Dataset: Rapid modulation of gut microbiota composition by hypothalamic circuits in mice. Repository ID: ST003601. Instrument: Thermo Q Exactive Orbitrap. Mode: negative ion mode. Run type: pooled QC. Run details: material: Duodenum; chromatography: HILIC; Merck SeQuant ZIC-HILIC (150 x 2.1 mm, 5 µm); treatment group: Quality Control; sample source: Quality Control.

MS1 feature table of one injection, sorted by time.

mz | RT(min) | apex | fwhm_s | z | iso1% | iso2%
148.971 | 26.70 | 1.7e5 | 254 | - | - | -
183.056 | 26.70 | 4.1e4 | 119 | - | - | -
91.098 | 26.70 | 3.5e4 | 26 | - | - | -
165.057 | 26.70 | 3.0e4 | 29 | - | - | -
146.083 | 26.70 | 3.0e4 | 22 | - | - | -
119.036 | 26.70 | 2.9e4 | 16 | - | - | -
187.853 | 26.75 | 8.9e4 | 103 | - | - | -
63.993 | 26.75 | 8.3e4 | 74 | - | - | -
182.898 | 26.75 | 6.2e4 | 135 | - | - | -
185.094 | 26.75 | 5.6e4 | 138 | - | - | -
282.841 | 26.75 | 4.7e4 | 125 | - | - | -
213.911 | 26.75 | 4.2e4 | 48 | - | - | -
259.816 | 26.80 | 4.2e5 | 170 | - | - | -
219.846 | 26.80 | 1.4e5 | 93 | - | - | -
146.984 | 26.80 | 1.2e5 | 411 | - | - | -
253.827 | 26.80 | 9.6e4 | 45 | - | - | -
130.993 | 26.80 | 4.6e4 | 202 | - | - | -
226.824 | 26.80 | 3.2e4 | 26 | - | - | -
170.056 | 26.80 | 2.8e4 | 32 | - | - | -
146.940 | 26.86 | 1.3e5 | 96 | - | - | -
256.822 | 26.86 | 8.4e4 | 51 | - | - | -
146.962 | 26.86 | 6.2e4 | 45 | - | - | -
185.846 | 26.86 | 4.9e4 | 103 | - | - | -
405.820 | 26.86 | 3.7e4 | 29 | - | - | -
163.909 | 26.86 | 3.0e4 | 96 | - | - | -
91.027 | 26.91 | 3.4e5 | 19 | - | - | -
315.833 | 26.91 | 1.4e5 | 93 | - | - | -
317.830 | 26.91 | 1.1e5 | 74 | - | - | -
222.830 | 26.91 | 9.1e4 | 51 | - | - | -
265.851 | 26.91 | 7.7e4 | 26 | - | - | -
187.873 | 26.91 | 6.8e4 | 61 | - | - | -
201.803 | 26.91 | 4.3e4 | 19 | - | - | -
117.930 | 26.91 | 3.0e4 | 29 | - | - | -
132.869 | 26.96 | 6.2e5 | 607 | - | - | -
258.819 | 26.96 | 9.5e4 | 119 | - | - | -
172.959 | 26.96 | 7.5e4 | 164 | - | - | -
150.993 | 26.96 | 4.1e4 | 29 | - | - | -
401.291 | 26.96 | 3.9e4 | 58 | - | - | -
163.930 | 26.96 | 3.9e4 | 42 | - | - | -
265.950 | 26.96 | 3.4e4 | 29 | - | - | -
247.989 | 26.96 | 3.0e4 | 29 | - | - | -
265.877 | 27.07 | 3.7e4 | 64 | - | - | -
255.922 | 27.07 | 3.5e4 | 26 | - | - | -
450.285 | 27.07 | 2.8e4 | 26 | - | - | -
235.954 | 27.12 | 3.3e5 | 212 | - | - | -
90.993 | 27.12 | 1.2e5 | 26 | - | - | -
146.973 | 27.12 | 1.0e5 | 106 | - | - | -
148.045 | 27.12 | 6.1e4 | 39 | - | - | -
144.047 | 27.12 | 4.4e4 | 177 | - | - | -
186.865 | 27.18 | 1.3e5 | 183 | - | - | -
187.935 | 27.18 | 6.9e4 | 116 | - | - | -
236.954 | 27.18 | 5.3e4 | 96 | - | - | -
265.912 | 27.18 | 5.0e4 | 48 | - | - | -
139.874 | 27.18 | 4.8e4 | 119 | - | - | -
459.858 | 27.18 | 4.6e4 | 16 | - | - | -
91.018 | 27.18 | 4.6e4 | 13 | - | - | -
272.912 | 27.18 | 3.3e4 | 55 | - | - | -
192.856 | 27.18 | 3.2e4 | 71 | - | - | -
133.015 | 27.23 | 6.9e5 | 77 | - | - | -
91.011 | 27.23 | 1.4e5 | 45 | - | - | -
61.988 | 27.28 | 2.3e5 | 16 | - | - | -
193.855 | 27.28 | 4.8e4 | 141 | - | - | -
94.973 | 27.28 | 3.7e4 | 23 | - | - | -
220.873 | 27.34 | 8.1e4 | 154 | - | - | -
322.839 | 27.34 | 6.6e4 | 119 | - | - | -
72.993 | 27.34 | 5.9e4 | 119 | - | - | -
295.228 | 27.34 | 5.2e4 | 96 | - | - | -
91.021 | 27.34 | 4.9e4 | 35 | - | - | -
236.005 | 27.34 | 4.3e4 | 96 | - | - | -
86.000 | 27.39 | 6.3e5 | 48 | - | - | -
91.028 | 27.39 | 2.9e5 | 35 | - | - | -
182.982 | 27.39 | 2.7e5 | 71 | - | - | -
182.981 | 27.39 | 1.9e5 | 45 | - | - | -
316.910 | 27.39 | 5.7e4 | 180 | - | - | -
248.887 | 27.39 | 5.4e4 | 29 | - | - | -
94.012 | 27.39 | 4.4e4 | 26 | - | - | -
255.233 | 27.39 | 4.3e4 | 67 | - | - | -
188.859 | 27.39 | 3.8e4 | 51 | - | - | -
307.873 | 27.39 | 3.7e4 | 58 | - | - | -
293.823 | 27.39 | 3.4e4 | 19 | - | - | -
80.975 | 27.45 | 9.5e5 | 125 | - | - | -
146.961 | 27.45 | 8.0e4 | 125 | - | - | -
132.031 | 27.45 | 7.4e4 | 39 | - | - | -
118.017 | 27.45 | 3.2e4 | 35 | - | - | -
372.312 | 27.45 | 3.1e4 | 19 | - | - | -
269.088 | 27.45 | 3.1e4 | 35 | - | - | -
332.895 | 27.50 | 1.2e5 | 151 | - | - | -
401.899 | 27.50 | 9.4e4 | 164 | - | - | -
374.880 | 27.50 | 8.9e4 | 151 | - | - | -
145.951 | 27.50 | 8.6e4 | 42 | - | - | -
349.858 | 27.50 | 8.0e4 | 77 | - | - | -
136.911 | 27.50 | 6.7e4 | 209 | - | - | -
365.832 | 27.50 | 4.2e4 | 71 | - | - | -
164.833 | 27.50 | 3.6e4 | 48 | - | - | -
202.930 | 27.50 | 3.3e4 | 29 | - | - | -
143.072 | 27.50 | 2.7e4 | 23 | - | - | -
90.982 | 27.56 | 3.6e5 | 67 | - | - | -
363.835 | 27.56 | 5.4e4 | 128 | - | - | -
349.239 | 27.56 | 3.8e4 | 19 | - | - | -
183.899 | 27.56 | 3.7e4 | 45 | - | - | -
113.026 | 27.61 | 5.3e4 | 176 | - | - | -
187.873 | 27.61 | 5.1e4 | 39 | - | - | -
82.955 | 27.61 | 3.6e4 | 42 | - | - | -
450.286 | 27.61 | 3.5e4 | 29 | - | - | -
132.869 | 27.66 | 6.4e5 | 151 | - | - | -
289.902 | 27.66 | 2.3e5 | 173 | - | - | -
182.998 | 27.66 | 2.1e5 | 67 | - | - | -
180.901 | 27.66 | 1.7e5 | 215 | - | - | -
221.843 | 27.66 | 7.8e4 | 128 | - | - | -
320.842 | 27.66 | 7.1e4 | 112 | - | - | -
390.854 | 27.66 | 5.8e4 | 119 | - | - | -
228.903 | 27.66 | 4.0e4 | 58 | - | - | -
147.971 | 27.66 | 3.9e4 | 144 | - | - | -
191.930 | 27.66 | 3.7e4 | 29 | - | - | -
376.877 | 27.66 | 3.2e4 | 64 | - | - | -
82.972 | 27.72 | 8.3e5 | 106 | - | - | -
68.996 | 27.72 | 7.6e5 | 67 | - | - | -
197.809 | 27.72 | 5.9e5 | 141 | - | - | -
195.812 | 27.72 | 4.6e5 | 128 | - | - | -
182.982 | 27.72 | 3.8e5 | 61 | - | - | -
116.037 | 27.72 | 2.6e5 | 16 | - | - | -
199.806 | 27.72 | 2.5e5 | 135 | - | - | -
165.043 | 27.72 | 2.4e5 | 77 | - | - | -
195.052 | 27.72 | 1.5e5 | 32 | - | - | -
144.031 | 27.72 | 1.5e5 | 16 | - | - | -
313.238 | 27.72 | 1.3e5 | 13 | - | - | -
187.099 | 27.72 | 1.0e5 | 19 | - | - | -
144.068 | 27.72 | 9.9e4 | 35 | - | - | -
205.840 | 27.72 | 9.4e4 | 32 | - | - | -
219.015 | 27.72 | 8.9e4 | 32 | - | - | -
237.861 | 27.72 | 8.0e4 | 87 | - | - | -
181.948 | 27.72 | 7.8e4 | 199 | - | - | -
201.125 | 27.72 | 7.7e4 | 38 | - | - | -
187.110 | 27.72 | 7.5e4 | 58 | - | - | -
119.036 | 27.72 | 7.3e4 | 16 | - | - | -
159.079 | 27.72 | 6.8e4 | 100 | - | - | -
124.042 | 27.72 | 6.4e4 | 45 | - | - | -
207.837 | 27.72 | 6.0e4 | 132 | - | - | -
224.042 | 27.72 | 5.1e4 | 55 | - | - | -
172.099 | 27.72 | 5.0e4 | 100 | - | - | -
141.032 | 27.72 | 5.0e4 | 26 | - | - | -
189.871 | 27.72 | 4.6e4 | 151 | - | - | -
156.068 | 27.72 | 4.1e4 | 177 | - | - | -
115.016 | 27.72 | 4.1e4 | 71 | - | - | -
162.057 | 27.72 | 4.0e4 | 128 | - | - | -
172.062 | 27.72 | 4.0e4 | 45 | - | - | -
213.125 | 27.72 | 3.4e4 | 35 | - | - | -
167.047 | 27.72 | 3.2e4 | 23 | - | - | -
197.023 | 27.72 | 3.0e4 | 35 | - | - | -
92.929 | 27.77 | 4.7e5 | 77 | - | - | -
91.027 | 27.77 | 3.7e5 | 58 | - | - | -
173.966 | 27.77 | 9.1e4 | 199 | - | - | -
264.880 | 27.77 | 9.1e4 | 170 | - | - | -
201.803 | 27.77 | 7.1e4 | 125 | - | - | -
91.022 | 27.77 | 6.1e4 | 42 | - | - | -
229.938 | 27.77 | 6.0e4 | 145 | - | - | -
125.874 | 27.77 | 5.9e4 | 151 | - | - | -
173.094 | 27.77 | 5.4e4 | 74 | - | - | -
193.036 | 27.77 | 5.2e4 | 103 | - | - | -
153.901 | 27.77 | 4.0e4 | 19 | - | - | -
266.925 | 27.77 | 3.6e4 | 35 | - | - | -
229.088 | 27.77 | 3.2e4 | 45 | - | - | -
147.006 | 27.77 | 3.2e4 | 29 | - | - | -
293.823 | 27.77 | 3.0e4 | 16 | - | - | -
216.881 | 27.82 | 1.1e5 | 32 | - | - | -
142.983 | 27.87 | 4.4e4 | 138 | - | - | -
306.077 | 27.93 | 3.4e4 | 29 | - | - | -
253.835 | 27.93 | 3.2e4 | 38 | - | - | -
91.014 | 27.98 | 1.1e5 | 64 | - | - | -
112.991 | 27.98 | 6.5e4 | 35 | - | - | -
514.283 | 27.98 | 5.4e4 | 32 | - | - | -
144.979 | 27.98 | 2.7e4 | 48 | - | - | -
291.899 | 28.04 | 8.2e4 | 132 | - | - | -
100.005 | 28.04 | 3.7e4 | 35 | - | - | -
82.955 | 28.04 | 3.2e4 | 29 | - | - | -
173.047 | 28.04 | 2.7e4 | 26 | - | - | -
157.977 | 28.09 | 1.7e5 | 231 | - | - | -
262.883 | 28.09 | 1.3e5 | 170 | - | - | -
187.873 | 28.09 | 4.4e4 | 51 | - | - | -
204.932 | 28.09 | 4.3e4 | 122 | - | - | -
169.063 | 28.09 | 4.1e4 | 35 | - | - | -
327.095 | 28.09 | 2.8e4 | 67 | - | - | -
231.944 | 28.14 | 7.0e5 | 253 | - | - | -
132.993 | 28.14 | 6.1e5 | 186 | - | - | -
305.876 | 28.14 | 9.2e4 | 135 | - | - | -
220.927 | 28.14 | 6.0e4 | 154 | - | - | -
182.925 | 28.14 | 4.9e4 | 26 | - | - | -
90.985 | 28.14 | 4.8e4 | 67 | - | - | -
255.010 | 28.14 | 4.2e4 | 16 | - | - | -
336.816 | 28.14 | 3.3e4 | 64 | - | - | -
162.032 | 28.14 | 2.8e4 | 35 | - | - | -
86.000 | 28.20 | 7.9e5 | 45 | - | - | -
182.981 | 28.20 | 3.4e5 | 142 | - | - | -
208.935 | 28.20 | 2.2e5 | 180 | - | - | -
183.005 | 28.20 | 8.6e4 | 29 | - | - | -
347.861 | 28.20 | 8.4e4 | 154 | - | - | -
255.029 | 28.20 | 4.0e4 | 48 | - | - | -
266.924 | 28.20 | 3.0e4 | 42 | - | - | -
297.113 | 28.20 | 2.7e4 | 26 | - | - | -
68.996 | 28.25 | 6.7e5 | 16 | - | - | -
203.937 | 28.25 | 9.8e4 | 247 | - | - | -
61.986 | 28.25 | 7.9e4 | 26 | - | - | -
119.950 | 28.25 | 5.2e4 | 77 | - | - | -
312.929 | 28.25 | 4.4e4 | 13 | - | - | -
250.920 | 28.25 | 3.2e4 | 19 | - | - | -
148.981 | 28.25 | 3.2e4 | 19 | - | - | -
311.223 | 28.25 | 2.9e4 | 26 | - | - | -
157.013 | 28.30 | 1.5e5 | 26 | - | - | -
187.943 | 28.30 | 8.7e4 | 141 | - | - | -
202.930 | 28.30 | 5.4e4 | 106 | - | - | -
244.985 | 28.30 | 2.9e4 | 35 | - | - | -
248.922 | 28.35 | 7.0e5 | 212 | - | - | -
316.921 | 28.35 | 2.9e5 | 177 | - | - | -
206.922 | 28.35 | 1.6e5 | 222 | - | - | -
181.901 | 28.35 | 4.0e4 | 196 | - | - | -
110.987 | 28.35 | 3.2e4 | 177 | - | - | -
145.863 | 28.35 | 2.8e4 | 48 | - | - | -
68.996 | 28.41 | 8.0e5 | 19 | - | - | -
229.004 | 28.41 | 1.8e5 | 347 | - | - | -
183.000 | 28.41 | 1.7e5 | 48 | - | - | -
210.932 | 28.41 | 9.5e4 | 164 | - | - | -
91.016 | 28.41 | 9.4e4 | 58 | - | - | -
229.010 | 28.41 | 8.1e4 | 100 | - | - | -
295.820 | 28.41 | 4.2e4 | 141 | - | - | -
124.042 | 28.41 | 3.9e4 | 109 | - | - | -
86.000 | 28.52 | 8.8e5 | 10 | - | - | -
117.930 | 28.52 | 3.6e4 | 67 | - | - | -
233.930 | 28.52 | 2.9e4 | 39 | - | - | -
91.028 | 28.57 | 2.3e5 | 16 | - | - | -
159.846 | 28.57 | 6.5e4 | 170 | - | - | -
253.835 | 28.57 | 5.1e4 | 32 | - | - | -
128.012 | 28.57 | 2.9e4 | 19 | - | - | -
201.998 | 28.62 | 3.1e4 | 39 | - | - | -
226.120 | 28.62 | 2.8e4 | 13 | - | - | -
129.938 | 28.62 | 2.7e4 | 48 | - | - | -
197.068 | 28.62 | 2.7e4 | 23 | - | - | -
182.983 | 28.68 | 4.3e5 | 74 | - | - | -
216.881 | 28.68 | 1.1e5 | 48 | - | - | -
235.865 | 28.68 | 9.3e4 | 170 | - | - | -
91.020 | 28.68 | 4.1e4 | 19 | - | - | -
121.953 | 28.68 | 3.6e4 | 206 | - | - | -
173.083 | 28.68 | 3.5e4 | 39 | - | - | -
232.932 | 28.73 | 8.8e4 | 151 | - | - | -
110.026 | 28.73 | 4.3e4 | 45 | - | - | -
171.067 | 28.73 | 4.0e4 | 19 | - | - | -
243.062 | 28.73 | 3.2e4 | 109 | - | - | -
134.037 | 28.73 | 3.1e4 | 29 | - | - | -
267.953 | 28.73 | 2.7e4 | 29 | - | - | -
249.922 | 28.78 | 8.7e4 | 39 | - | - | -
132.956 | 28.78 | 8.6e4 | 138 | - | - | -
313.098 | 28.78 | 5.9e4 | 109 | - | - | -
283.264 | 28.78 | 4.1e4 | 64 | - | - | -
307.873 | 28.78 | 4.0e4 | 119 | - | - | -
146.083 | 28.78 | 3.1e4 | 19 | - | - | -
83.026 | 28.84 | 3.1e5 | 96 | - | - | -
247.917 | 28.84 | 1.5e5 | 157 | - | - | -
63.993 | 28.84 | 1.1e5 | 109 | - | - | -
280.854 | 28.84 | 4.7e4 | 154 | - | - | -
185.094 | 28.84 | 3.9e4 | 100 | - | - | -
182.998 | 28.89 | 2.7e5 | 93 | - | - | -
91.028 | 28.89 | 2.2e5 | 13 | - | - | -
157.013 | 28.89 | 1.2e5 | 38 | - | - | -
271.227 | 28.89 | 2.9e4 | 42 | - | - | -
131.047 | 28.89 | 2.8e4 | 39 | - | - | -
91.028 | 29.00 | 2.1e5 | 48 | - | - | -
228.900 | 29.00 | 3.1e4 | 32 | - | - | -
183.005 | 29.11 | 1.3e5 | 23 | - | - | -
112.983 | 29.11 | 5.0e4 | 42 | - | - | -
213.911 | 29.11 | 3.6e4 | 16 | - | - | -
297.113 | 29.11 | 2.8e4 | 42 | - | - | -
146.973 | 29.16 | 7.5e4 | 77 | - | - | -
137.000 | 29.16 | 4.7e4 | 112 | - | - | -
246.927 | 29.16 | 4.4e4 | 141 | - | - | -
228.011 | 29.16 | 2.9e4 | 23 | - | - | -
90.981 | 29.21 | 2.2e5 | 26 | - | - | -
90.990 | 29.21 | 4.7e4 | 77 | - | - | -
339.927 | 29.21 | 3.3e4 | 42 | - | - | -
94.973 | 29.21 | 3.2e4 | 38 | - | - | -
146.961 | 29.27 | 7.0e4 | 22 | - | - | -
147.971 | 29.27 | 3.0e4 | 52 | - | - | -
184.074 | 29.27 | 2.9e4 | 39 | - | - | -
119.950 | 29.32 | 5.0e4 | 45 | - | - | -
255.029 | 29.32 | 3.4e4 | 74 | - | - | -
255.233 | 29.32 | 2.7e4 | 35 | - | - | -
139.005 | 29.37 | 8.4e4 | 128 | - | - | -
156.006 | 29.37 | 7.2e4 | 129 | - | - | -
185.057 | 29.37 | 4.0e4 | 71 | - | - | -
224.042 | 29.43 | 3.6e4 | 96 | - | - | -
236.005 | 29.43 | 3.5e4 | 55 | - | - | -
148.981 | 29.48 | 2.8e4 | 55 | - | - | -
82.972 | 29.53 | 4.8e5 | 45 | - | - | -
228.985 | 29.53 | 2.2e5 | 48 | - | - | -
256.822 | 29.53 | 3.5e4 | 29 | - | - | -
135.021 | 29.53 | 3.2e4 | 51 | - | - | -
173.083 | 29.53 | 3.0e4 | 29 | - | - | -
122.977 | 29.53 | 3.0e4 | 42 | - | - | -
174.965 | 29.53 | 2.9e4 | 74 | - | - | -
162.057 | 29.53 | 2.7e4 | 16 | - | - | -
222.903 | 29.53 | 2.7e4 | 48 | - | - | -
132.993 | 29.59 | 7.4e5 | 74 | 1 | 4 | -
71.014 | 29.59 | 2.8e5 | 315 | - | - | -
410.162 | 29.59 | 3.6e4 | 45 | - | - | -
125.026 | 29.59 | 3.0e4 | 26 | - | - | -
127.005 | 29.59 | 2.9e4 | 26 | - | - | -
228.011 | 29.59 | 2.9e4 | 16 | - | - | -
140.011 | 29.64 | 5.5e4 | 138 | - | - | -
99.009 | 29.69 | 3.1e4 | 13 | - | - | -
68.996 | 29.75 | 9.6e5 | 42 | - | - | -
94.926 | 29.75 | 4.4e5 | 148 | - | - | -
84.010 | 29.75 | 1.0e5 | 80 | - | - | -
183.057 | 29.75 | 5.6e4 | 77 | - | - | -
228.903 | 29.75 | 4.1e4 | 103 | - | - | -
146.974 | 29.80 | 5.7e4 | 32 | - | - | -
137.000 | 29.80 | 4.4e4 | 19 | - | - | -
91.028 | 29.86 | 1.6e5 | 61 | - | - | -
92.011 | 29.86 | 4.2e4 | 36 | - | - | -
177.914 | 29.86 | 3.0e4 | 55 | - | - | -
188.982 | 29.86 | 2.9e4 | 48 | - | - | -
62.002 | 29.86 | 2.7e4 | 39 | - | - | -
215.033 | 29.91 | 3.9e4 | 126 | - | - | -
138.032 | 29.96 | 8.7e4 | 135 | - | - | -
514.283 | 29.96 | 3.1e4 | 26 | - | - | -
280.854 | 29.96 | 2.8e4 | 36 | - | - | -
83.026 | 30.02 | 4.3e5 | 55 | - | - | -
112.983 | 30.02 | 5.0e4 | 49 | - | - | -
117.021 | 30.07 | 6.9e5 | 87 | - | - | -
200.032 | 30.07 | 3.7e4 | 81 | - | - | -
213.911 | 30.07 | 3.3e4 | 61 | - | - | -
68.996 | 30.18 | 9.3e5 | 13 | - | - | -
191.930 | 30.18 | 4.0e4 | 203 | - | - | -
132.993 | 30.23 | 6.9e5 | 42 | - | - | -
83.026 | 30.23 | 4.2e5 | 16 | - | - | -
125.930 | 30.23 | 2.3e5 | 97 | - | - | -
91.017 | 30.23 | 3.3e4 | 55 | - | - | -
127.005 | 30.23 | 2.8e4 | 29 | - | - | -
171.833 | 30.23 | 2.8e4 | 19 | - | - | -
72.943 | 30.29 | 1.0e5 | 55 | - | - | -
182.971 | 30.29 | 4.0e4 | 48 | - | - | -
253.835 | 30.29 | 2.7e4 | 136 | - | - | -
183.013 | 30.34 | 2.7e4 | 39 | - | - | -
82.972 | 30.39 | 4.8e5 | 23 | - | - | -
112.983 | 30.39 | 5.9e4 | 65 | - | - | -
112.017 | 30.39 | 3.9e4 | 180 | - | - | -
147.021 | 30.39 | 3.3e4 | 29 | - | - | -
112.992 | 30.39 | 2.8e4 | 23 | - | - | -
84.029 | 30.39 | 2.7e4 | 23 | - | - | -
199.038 | 30.45 | 3.3e4 | 93 | - | - | -
210.843 | 30.45 | 3.3e4 | 107 | - | - | -
165.057 | 30.45 | 3.1e4 | 87 | - | - | -
101.025 | 30.45 | 2.8e4 | 113 | - | - | -
61.986 | 30.50 | 5.5e4 | 23 | - | - | -
175.062 | 30.50 | 3.1e4 | 55 | - | - | -
137.000 | 30.56 | 6.6e4 | 23 | - | - | -
92.929 | 30.61 | 8.7e5 | 216 | - | - | -
91.002 | 30.61 | 6.4e5 | 52 | - | - | -
90.981 | 30.61 | 1.5e5 | 52 | - | - | -
173.058 | 30.61 | 4.2e4 | 177 | - | - | -
149.989 | 30.61 | 4.0e4 | 61 | - | - | -
134.977 | 30.61 | 3.6e4 | 68 | - | - | -
173.094 | 30.61 | 2.8e4 | 103 | - | - | -
185.057 | 30.61 | 2.7e4 | 26 | - | - | -
132.993 | 30.66 | 7.3e5 | 23 | - | - | -
66.010 | 30.66 | 4.7e5 | 168 | - | - | -
98.968 | 30.66 | 2.7e4 | 32 | - | - | -
183.019 | 30.66 | 2.7e4 | 87 | - | - | -
82.972 | 30.72 | 5.4e5 | 39 | - | - | -
146.973 | 30.72 | 5.0e4 | 32 | - | - | -
191.020 | 30.77 | 2.8e4 | 16 | - | - | -
126.982 | 30.77 | 2.7e4 | 68 | - | - | -
94.012 | 30.77 | 2.6e4 | 13 | - | - | -
182.998 | 30.82 | 3.3e5 | 142 | - | - | -
174.979 | 30.82 | 3.2e4 | 45 | - | - | -
213.911 | 30.82 | 2.7e4 | 74 | - | - | -
182.982 | 30.88 | 4.6e5 | 81 | - | - | -
182.975 | 30.88 | 8.2e4 | 87 | - | - | -
124.009 | 30.88 | 5.3e4 | 162 | - | - | -
228.902 | 30.88 | 4.8e4 | 87 | - | - | -
201.998 | 30.88 | 3.1e4 | 161 | - | - | -
112.897 | 30.93 | 3.9e4 | 113 | - | - | -
91.007 | 30.99 | 5.9e5 | 29 | - | - | -
137.000 | 30.99 | 6.1e4 | 35 | - | - | -
94.017 | 30.99 | 2.8e4 | 39 | - | - | -
185.023 | 31.04 | 3.4e4 | 164 | - | - | -
193.088 | 31.04 | 3.1e4 | 126 | - | - | -
84.029 | 31.04 | 2.7e4 | 23 | - | - | -
154.920 | 31.04 | 2.7e4 | 129 | - | - | -
62.001 | 31.09 | 3.1e4 | 325 | - | - | -
125.026 | 31.09 | 2.6e4 | 29 | - | - | -
183.058 | 31.15 | 5.7e4 | 32 | - | - | -
228.979 | 31.20 | 7.7e4 | 42 | - | - | -
182.923 | 31.20 | 7.1e4 | 126 | - | - | -
112.983 | 31.20 | 6.1e4 | 13 | - | - | -
135.021 | 31.20 | 5.1e4 | 71 | - | - | -
186.043 | 31.20 | 3.4e4 | 45 | - | - | -
195.977 | 31.20 | 3.1e4 | 123 | - | - | -
147.021 | 31.20 | 2.6e4 | 29 | - | - | -
82.972 | 31.25 | 5.8e5 | 19 | - | - | -
211.036 | 31.25 | 3.4e4 | 87 | - | - | -
129.938 | 31.25 | 3.4e4 | 145 | - | - | -
74.940 | 31.25 | 3.0e4 | 142 | - | - | -
